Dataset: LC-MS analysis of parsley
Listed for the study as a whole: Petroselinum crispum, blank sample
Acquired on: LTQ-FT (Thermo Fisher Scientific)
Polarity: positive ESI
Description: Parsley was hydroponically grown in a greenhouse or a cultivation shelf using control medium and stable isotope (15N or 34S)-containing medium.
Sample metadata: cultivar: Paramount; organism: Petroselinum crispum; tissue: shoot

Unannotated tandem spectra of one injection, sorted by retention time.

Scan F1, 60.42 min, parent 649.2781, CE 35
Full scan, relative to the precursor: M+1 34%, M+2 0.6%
WEAK, ≤ 15 %: 451.2903	493.1945	525.2790	526.2871	599.3487 | STRONG, > 15 %: 617.3143	618.2974

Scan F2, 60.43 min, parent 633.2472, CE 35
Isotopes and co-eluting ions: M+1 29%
WEAK, ≤ 15 %: 289.1716	301.3054	614.4581 | STRONG, > 15 %: 588.4125	589.2847	615.3333

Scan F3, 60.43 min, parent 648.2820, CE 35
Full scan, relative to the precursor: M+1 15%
WEAK, ≤ 15 %: 492.3578	493.3361	524.2985	525.3106	598.4460	630.3315 | STRONG, > 15 %: 615.4968	616.3171

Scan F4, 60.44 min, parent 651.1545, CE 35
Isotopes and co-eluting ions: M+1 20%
WEAK, ≤ 15 %: 494.3068	519.2210	526.2808	600.2957	619.3831 | STRONG, > 15 %: 271.0861	618.2585

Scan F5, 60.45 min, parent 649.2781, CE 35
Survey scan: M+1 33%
WEAK, ≤ 15 %: 451.3448	493.2354	525.2484	599.4175	605.4486 | STRONG, > 15 %: 616.4933	617.3147

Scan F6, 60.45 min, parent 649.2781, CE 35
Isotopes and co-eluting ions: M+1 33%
WEAK, ≤ 15 %: 301.1417	451.2269	493.2613	525.2567	526.3557	599.3496 | STRONG, > 15 %: 617.3217	618.3668

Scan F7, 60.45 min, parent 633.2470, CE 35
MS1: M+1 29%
WEAK, ≤ 15 %: 301.1591	614.5148 | STRONG, > 15 %: 588.4759	589.3433	615.3328

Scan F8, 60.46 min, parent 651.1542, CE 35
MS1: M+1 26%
WEAK, ≤ 15 %: 452.3337	494.3599	526.3063	600.2893	606.2339	632.3152 | STRONG, > 15 %: 271.1025	519.2127	618.2564	619.3307

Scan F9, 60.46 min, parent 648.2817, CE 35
WEAK, ≤ 15 %: 450.3375	492.3169	524.2717	525.3105	598.4444	604.4604	630.3755 | STRONG, > 15 %: 615.4576	616.3121

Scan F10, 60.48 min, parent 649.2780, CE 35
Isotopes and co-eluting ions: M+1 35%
WEAK, ≤ 15 %: 451.2788	493.2717	525.2724	599.2114	605.4106	631.3543 | STRONG, > 15 %: 616.4830	617.3240

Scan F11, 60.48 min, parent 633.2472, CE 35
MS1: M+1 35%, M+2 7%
WEAK, ≤ 15 %: 301.1904	435.3961	614.4626 | STRONG, > 15 %: 588.5317	589.3350	615.3355

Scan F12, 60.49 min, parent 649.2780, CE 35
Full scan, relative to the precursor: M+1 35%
WEAK, ≤ 15 %: 301.1334	451.2161	493.1976	525.2140	599.2975	605.2617	631.1971 | STRONG, > 15 %: 617.2999	618.2879
